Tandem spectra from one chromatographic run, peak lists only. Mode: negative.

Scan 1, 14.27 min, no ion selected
753.100;954
756.800;720
760.700;721
764.800;723
789.700;720
798.000;999
814.700;722
818.700;719
819.300;719
825.200;719
826.800;722
827.400;720
842.600;744
866.100;720
885.400;719
895.100;720
896.600;847
909.500;723
919.900;724
934.400;722

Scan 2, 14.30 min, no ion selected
763.700;992
766.100;993
778.900;989
795.000;994
798.900;991
803.000;992
805.500;994
826.300;990
827.900;988
832.000;999
847.200;992
863.400;990
871.300;989
875.400;989
885.800;996
904.300;991
933.200;989
939.800;989
942.100;991
947.800;993

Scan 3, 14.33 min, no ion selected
765.100;810
767.400;806
769.000;808
779.400;808
787.500;806
824.300;930
830.200;999
833.400;812
835.700;807
845.400;808
851.900;807
855.800;808
870.500;810
888.800;807
912.100;813
920.200;809
921.800;808
932.200;812
932.800;866
946.600;806

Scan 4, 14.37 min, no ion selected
774.100;619
782.300;618
787.900;618
792.700;621
797.500;999
807.200;620
813.700;622
825.700;619
829.800;619
863.600;720
864.300;618
869.900;619
882.100;619
888.400;619
890.200;618
902.200;622
906.300;621
912.600;618
919.100;766
941.600;620

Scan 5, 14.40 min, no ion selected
753.300;999
758.900;876
771.600;877
779.700;874
787.800;876
804.000;875
806.400;875
814.400;879
828.900;881
837.800;875
854.000;874
864.200;875
866.000;876
872.500;878
876.400;876
880.500;878
901.500;877
904.600;876
922.400;877
949.100;876

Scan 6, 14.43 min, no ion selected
755.800;948
763.800;872
767.800;863
782.300;865
786.400;863
788.800;863
800.900;867
805.300;999
807.400;865
811.300;864
815.400;864
829.900;865
836.400;868
848.400;868
856.500;864
873.300;864
906.400;863
924.900;865
931.400;863
949.200;866

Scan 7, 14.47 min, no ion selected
753.600;773
756.500;616
800.200;614
812.200;614
814.500;613
818.700;614
822.600;613
826.600;615
870.200;617
878.300;615
885.100;644
896.700;999
903.200;614
907.200;615
913.800;613
919.700;869
920.300;644
936.300;614
942.800;614
946.900;763

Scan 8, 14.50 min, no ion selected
755.800;643
758.100;643
774.300;644
778.200;644
782.200;645
783.500;739
790.400;642
792.700;642
797.700;999
811.300;644
815.300;642
840.400;643
846.700;643
850.800;643
863.500;906
866.900;645
869.300;645
893.600;972
917.000;642
921.200;783

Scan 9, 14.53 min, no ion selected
750.500;610
765.100;612
773.200;611
785.900;609
794.200;641
797.900;734
816.400;610
824.500;611
834.900;611
836.200;622
844.600;610
863.800;610
883.100;614
907.300;610
913.900;627
919.200;730
936.300;609
940.300;609
945.700;999
949.100;611

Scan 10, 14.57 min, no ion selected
782.200;695
784.600;696
792.600;697
800.700;696
825.700;698
828.200;999
832.200;695
834.500;694
843.000;767
850.700;699
853.000;693
858.700;694
863.500;693
865.300;884
877.200;696
891.000;910
917.400;694
921.400;694
927.200;696
947.000;815

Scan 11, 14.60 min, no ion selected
754.600;927
760.500;660
770.900;661
778.600;843
822.600;657
826.600;657
827.300;658
833.100;659
841.800;659
842.800;657
864.200;999
872.500;657
885.300;659
891.100;659
893.400;663
907.200;657
911.900;658
920.300;821
936.200;659
938.600;657

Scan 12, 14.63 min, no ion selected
766.300;993
772.000;993
776.700;996
780.800;995
786.600;994
794.600;994
797.000;993
800.900;996
809.000;994
815.600;995
828.300;995
857.300;993
877.400;998
882.200;993
895.900;995
914.400;995
933.700;993
939.500;997
941.800;999
945.700;993

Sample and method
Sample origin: Homo sapiens
Study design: Human mammary epithelial stem-like cells were transfected to overexpress G6PD in the cytosol or on the peroxisomal membrane. Lipidomic profiles were compared to test whether peroxisomal membrane G6PD supports ether lipid synthesis.
Strain: hMEC FL2
Method: P241-P369 scan
Material: mammary epithelial stem-like cells
Study: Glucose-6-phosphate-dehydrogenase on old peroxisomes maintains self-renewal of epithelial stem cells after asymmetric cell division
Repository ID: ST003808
